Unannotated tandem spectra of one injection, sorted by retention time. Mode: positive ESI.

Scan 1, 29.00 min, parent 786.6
strong (>30%): 184.1
medium (5-30%): 66.7 141.2 185.1 308.9 786.6
weak (<5%): 48.2 52.3 69.6 186.1 217.1 424.9 663.7

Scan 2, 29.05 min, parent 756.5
strong (>30%): 184.1
medium (5-30%): 83.0 116.1 125.0 133.1 147.0 165.0 185.1 226.9 269.2 294.9 307.3 361.3 376.3 392.3 421.3 437.2 439.2 496.3 573.5 596.5 611.5 698.5 698.6 699.5 756.5

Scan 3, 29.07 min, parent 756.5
strong (>30%): 184.1
medium (5-30%): 98.2 107.1 133.1 147.0 153.5 171.2 184.0 184.1 185.1 359.5 361.3 362.3 437.2 438.2 522.3 551.5 551.5 573.5 574.5 697.5 698.5 756.5 756.6
weak (<5%): 226.9

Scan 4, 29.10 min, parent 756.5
strong (>30%): 184.1
medium (5-30%): 92.9 147.0 181.2 336.2 338.3 343.1 346.9 361.3 370.9 437.2 438.2 468.9 574.5 613.6 697.5
weak (<5%): 552.5 573.5 756.5

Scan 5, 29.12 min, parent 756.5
strong (>30%): 184.1
medium (5-30%): 88.5 136.1 147.0 227.0 230.9 274.9 280.9 362.9 363.3 389.3 392.3 437.2 438.2 439.2 440.2 479.3 551.5 589.7 613.5 697.5 699.5 756.5 756.7
weak (<5%): 361.3 362.3 575.5 698.5

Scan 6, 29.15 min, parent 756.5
strong (>30%): 184.1
medium (5-30%): 99.0 119.1 147.0 151.3 166.4 175.9 185.1 226.9 269.2 271.0 294.3 361.3 362.3 390.3 401.8 438.2 551.5 573.5 573.5 574.5 613.5 614.5 615.6 631.2 697.5 699.5 756.5

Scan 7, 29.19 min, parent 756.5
strong (>30%): 184.1
medium (5-30%): 97.1 102.6 107.1 147.0 147.7 159.0 168.1 185.1 204.2 361.3 379.8 423.1 430.9 441.2 455.2 502.3 551.5 552.5 556.3 573.5 574.5 575.5 697.5 697.5 698.5 756.5

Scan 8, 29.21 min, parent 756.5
strong (>30%): 184.1
medium (5-30%): 97.1 119.1 124.5 132.3 147.0 160.5 173.2 184.1 184.4 227.0 295.3 362.3 364.3 513.0 552.5 573.5 574.5 574.5 613.5 697.5 697.5 698.5 756.6
weak (<5%): 159.0 185.1 201.0

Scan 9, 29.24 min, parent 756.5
strong (>30%): 184.1
medium (5-30%): 45.8 98.3 125.0 125.7 147.0 185.1 213.1 227.0 239.2 354.2 362.3 376.9 397.3 416.9 441.2 486.2 552.5 553.5 573.5 574.5 694.5 697.5 698.5 733.0 756.5

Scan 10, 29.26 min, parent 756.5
strong (>30%): 147.0 184.1
medium (5-30%): 109.1 119.8 125.0 129.8 154.1 159.0 168.1 185.1 191.2 204.2 227.0 285.2 299.3 362.9 363.0 418.8 442.2 485.4 551.5 551.5 573.5 697.5 698.5 753.4 756.6
weak (<5%): 574.5

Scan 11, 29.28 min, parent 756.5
strong (>30%): 184.1
medium (5-30%): 54.7 147.0 152.2 166.9 185.1 279.2 361.3 364.3 393.3 551.5 571.5 573.5 573.6 574.5 697.5 698.5 756.5
weak (<5%): 362.3

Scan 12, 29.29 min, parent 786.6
strong (>30%): 184.1
medium (5-30%): 121.1 147.0 159.0 168.1 185.1 186.1 226.9 227.2 322.9 362.9
weak (<5%): 783.6

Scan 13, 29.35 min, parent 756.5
strong (>30%): 184.1
medium (5-30%): 121.1 128.0 137.1 141.8 147.0 159.0 165.0 185.1 189.2 226.9 275.2 299.3 361.3 375.2 453.2 573.5 610.8 613.6 697.5 700.5 756.5
weak (<5%): 362.9 420.9 551.5 574.5 697.5 698.5

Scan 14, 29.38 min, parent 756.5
strong (>30%): 184.1
medium (5-30%): 79.5 109.6 129.0 147.0 184.1 185.1 204.1 227.0 279.3 294.3 361.3 366.1 441.2 501.3 551.5 573.5 574.5 614.6 697.5 698.5 756.5
weak (<5%): 159.0 362.3 363.3 372.4 661.8

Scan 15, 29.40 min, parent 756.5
strong (>30%): 184.1
medium (5-30%): 113.1 115.5 135.1 147.0 148.0 150.1 185.1 227.0 228.0 285.2 292.3 329.2 340.2 355.1 361.3 362.3 364.3 424.9 437.2 551.5 573.5 574.5 575.5 613.5 697.5 699.5 756.6

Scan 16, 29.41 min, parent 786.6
strong (>30%): 184.1
medium (5-30%): 104.1 135.2 152.1 184.0 185.1 186.1 203.3 226.5 228.0 242.9 308.9 369.2 437.2 577.5 599.5 725.5 783.6 786.6
weak (<5%): 524.4

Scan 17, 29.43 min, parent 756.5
strong (>30%): 147.0 184.1
medium (5-30%): 76.3 93.1 135.0 151.1 159.0 164.8 185.1 207.2 226.9 294.9 308.3 363.3 393.3 438.2 496.3 551.5 573.5 574.5 694.5 697.5 698.5 699.5 734.5 756.5

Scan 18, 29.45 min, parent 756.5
strong (>30%): 147.0 184.1
medium (5-30%): 79.9 105.1 117.1 150.7 153.7 185.1 227.0 227.2 307.3 339.1 348.9 352.8 361.3 362.3 393.3 401.9 424.9 439.2 445.1 469.0 551.5 573.5 614.5 697.5 756.6
weak (<5%): 370.9

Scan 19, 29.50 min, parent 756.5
strong (>30%): 147.0 184.1
medium (5-30%): 55.4 60.5 104.1 109.0 115.6 116.1 163.1 165.0 183.9 185.1 186.1 226.9 277.2 297.2 344.2 361.3 362.3 363.3 437.2 472.3 573.5 608.9 613.6 697.5 698.5 756.5

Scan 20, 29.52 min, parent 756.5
strong (>30%): 147.0 184.1
medium (5-30%): 105.6 175.1 185.1 227.0 232.1 232.4 239.2 269.2 282.9 307.3 338.2 352.9 361.3 362.3 412.9 420.9 437.2 478.4 551.5 573.5 697.5 698.5 698.5 699.5 712.0 756.6

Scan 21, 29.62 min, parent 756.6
strong (>30%): 147.0 184.1
medium (5-30%): 121.1 135.0 147.1 157.0 171.1 185.1 226.9 269.2 351.2 361.3 362.3 390.3 415.2 437.2 496.9 497.3 498.3 542.5 573.5 618.2 697.4 697.5 697.6 698.5 756.6
weak (<5%): 338.2

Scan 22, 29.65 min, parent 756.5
strong (>30%): 184.1
medium (5-30%): 50.1 67.7 97.1 104.1 145.7 147.0 148.4 153.0 159.0 181.0 183.9 185.1 243.9 269.2 306.9 326.9 338.2 361.3 362.3 440.2 552.5 571.5 573.5 574.5 613.5 697.5 756.5

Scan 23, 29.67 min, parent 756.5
strong (>30%): 184.1
medium (5-30%): 106.1 108.1 135.0 147.0 165.0 183.9 185.1 419.2 437.2 438.2 441.2 500.3 551.5 573.5 697.5 698.5 698.5 756.6
weak (<5%): 288.9 358.9 361.3 430.9 443.2 453.2 541.3 546.3 552.5

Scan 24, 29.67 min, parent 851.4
strong (>30%): 437.2
medium (5-30%): 438.2 439.2
weak (<5%): 121.1 147.0 175.0 226.9 362.9 441.3 453.2 505.2

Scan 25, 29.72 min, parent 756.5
strong (>30%): 147.0 184.1
medium (5-30%): 88.5 119.8 125.0 130.0 136.8 143.1 146.4 163.2 191.2 227.0 228.2 259.2 288.2 294.9 361.3 390.3 393.3 437.2 438.2 438.2 573.5 574.5 697.5 698.5 700.5 756.5

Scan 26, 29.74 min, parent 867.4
strong (>30%): 453.2
medium (5-30%): 454.2 455.2
weak (<5%): 456.2

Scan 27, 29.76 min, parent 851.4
strong (>30%): 437.2 438.2
medium (5-30%): 439.2

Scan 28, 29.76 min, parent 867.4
strong (>30%): 453.2 454.2
medium (5-30%): 455.2 456.2
weak (<5%): 227.0 437.2 455.3

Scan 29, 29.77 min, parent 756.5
strong (>30%): 184.1
medium (5-30%): 80.2 94.0 119.1 147.0 148.0 185.1 337.1 437.2 438.2 440.3 552.5 573.5 697.5 697.6 698.5 756.5
weak (<5%): 131.2 226.9 294.3 361.3 362.3 364.3 392.3 420.9 439.2 551.5

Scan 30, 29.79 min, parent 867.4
strong (>30%): 453.2
medium (5-30%): 454.2 455.2
weak (<5%): 226.9 437.2

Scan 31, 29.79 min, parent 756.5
strong (>30%): 184.1
medium (5-30%): 105.1 147.0 148.0 149.0 178.1 180.3 185.1 186.6 189.2 204.1 244.2 259.1 320.1 361.3 362.3 372.9 430.9 437.2 438.2 439.2 551.5 574.5 579.1 612.5 697.5 698.5 756.6

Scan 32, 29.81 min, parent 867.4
strong (>30%): 453.2 454.2
medium (5-30%): 455.2
weak (<5%): 437.2 456.2

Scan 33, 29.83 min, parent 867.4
strong (>30%): 453.2 454.2
medium (5-30%): 455.2 456.2
weak (<5%): 437.2

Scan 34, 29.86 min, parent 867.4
strong (>30%): 453.2
medium (5-30%): 454.2 455.2
weak (<5%): 226.9 437.2 456.2

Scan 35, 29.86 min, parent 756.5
strong (>30%): 184.1
medium (5-30%): 141.2 147.0 150.6 159.0 185.1 187.1 189.2 225.3 226.9 227.2 345.2 361.3 408.4 415.2 437.2 438.2 453.2 507.8 551.5 573.5 697.5 698.5 699.5 756.6
weak (<5%): 500.3 574.5 575.5

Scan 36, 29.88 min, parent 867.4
strong (>30%): 453.2
medium (5-30%): 454.2 455.2

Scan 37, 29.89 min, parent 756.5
strong (>30%): 184.1
medium (5-30%): 47.7 67.2 73.0 129.0 129.1 133.1 136.1 147.0 183.7 185.1 186.1 277.2 307.3 361.3 390.3 437.2 438.2 551.5 573.5 574.5 613.6 614.6 697.5 699.5 752.6 756.5 756.8

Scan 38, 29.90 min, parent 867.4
strong (>30%): 453.2
medium (5-30%): 454.2 455.2
weak (<5%): 437.2 456.2

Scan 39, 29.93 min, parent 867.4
strong (>30%): 453.2
medium (5-30%): 454.2 455.2
weak (<5%): 456.2

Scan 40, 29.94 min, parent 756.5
strong (>30%): 147.0 184.1 756.5
medium (5-30%): 90.4 99.9 129.1 133.1 160.7 174.1 183.4 185.1 203.2 309.3 339.1 340.1 361.3 362.3 363.3 437.2 438.2 453.2 478.3 539.9 551.5 573.5 574.5 697.5 699.5

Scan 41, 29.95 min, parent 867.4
strong (>30%): 453.2
medium (5-30%): 454.2 455.2
weak (<5%): 456.2

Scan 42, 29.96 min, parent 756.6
strong (>30%): 147.0 184.1
medium (5-30%): 123.1 148.0 163.2 165.0 182.1 185.1 216.9 226.9 267.2 307.3 308.9 337.1 342.2 361.3 437.2 438.2 439.2 441.2 551.5 552.5 573.5 614.5 697.5 756.6
weak (<5%): 362.3 698.5

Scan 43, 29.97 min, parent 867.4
strong (>30%): 453.2
medium (5-30%): 454.2 455.2
weak (<5%): 456.2

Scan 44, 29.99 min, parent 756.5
strong (>30%): 147.0 184.1
medium (5-30%): 109.1 147.1 159.0 167.9 184.0 226.9 273.2 282.3 301.1 307.3 330.9 361.3 361.3 437.2 441.3 449.3 496.3 551.5 573.5 574.5 697.5 698.5 699.5 753.5 754.6 756.5

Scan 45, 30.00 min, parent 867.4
strong (>30%): 453.2
medium (5-30%): 454.2 455.2

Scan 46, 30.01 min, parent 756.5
strong (>30%): 147.0 184.1
medium (5-30%): 62.6 70.8 125.0 185.1 201.2 221.2 226.9 266.0 361.3 362.3 362.9 392.3 430.9 438.2 439.2 551.5 573.5 697.5 699.5 756.5
weak (<5%): 437.2 552.5 613.5 698.5

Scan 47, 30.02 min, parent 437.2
strong (>30%): 437.2
medium (5-30%): 303.1
weak (<5%): 109.0 125.0 137.1 164.0 170.0 185.0 185.1 189.0 201.1 210.2 212.0 229.1 231.0 243.1 243.1 259.1 287.8 295.3 304.1 331.2 379.3 386.1 428.7 436.9 437.3 437.5

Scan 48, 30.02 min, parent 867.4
strong (>30%): 453.2
medium (5-30%): 454.2 455.2
weak (<5%): 456.2

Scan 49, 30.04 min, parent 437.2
strong (>30%): 437.2
medium (5-30%): 303.1
weak (<5%): 107.0 115.1 119.1 121.1 135.1 144.0 157.0 159.1 169.0 169.0 169.1 173.0 177.1 179.0 181.1 191.0 226.0 245.1 259.1 304.1 305.1 363.2 370.0 408.7 433.5 437.1

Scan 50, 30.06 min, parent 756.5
strong (>30%): 147.0 184.1
medium (5-30%): 109.6 117.5 125.0 137.3 160.0 165.0 166.1 172.1 177.2 183.8 185.1 307.3 347.2 361.3 407.0 414.9 438.2 441.2 441.3 551.5 573.5 650.4 697.5 698.5 699.7 756.6

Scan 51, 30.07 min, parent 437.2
strong (>30%): 437.2
medium (5-30%): 303.1
weak (<5%): 59.9 133.1 135.1 141.0 145.0 167.0 170.0 175.0 181.0 210.1 211.2 213.1 240.1 243.1 257.0 259.1 304.1 304.1 305.1 311.0 322.1 391.2 407.2 415.8 436.8 437.4

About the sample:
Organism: Homo sapiens
Mass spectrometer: maXis
Material: sputum
Method: maXis instrument, HPLC
Clinical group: non-CF healthy
Title: CF sputum HPLC CF v non-CF maxis
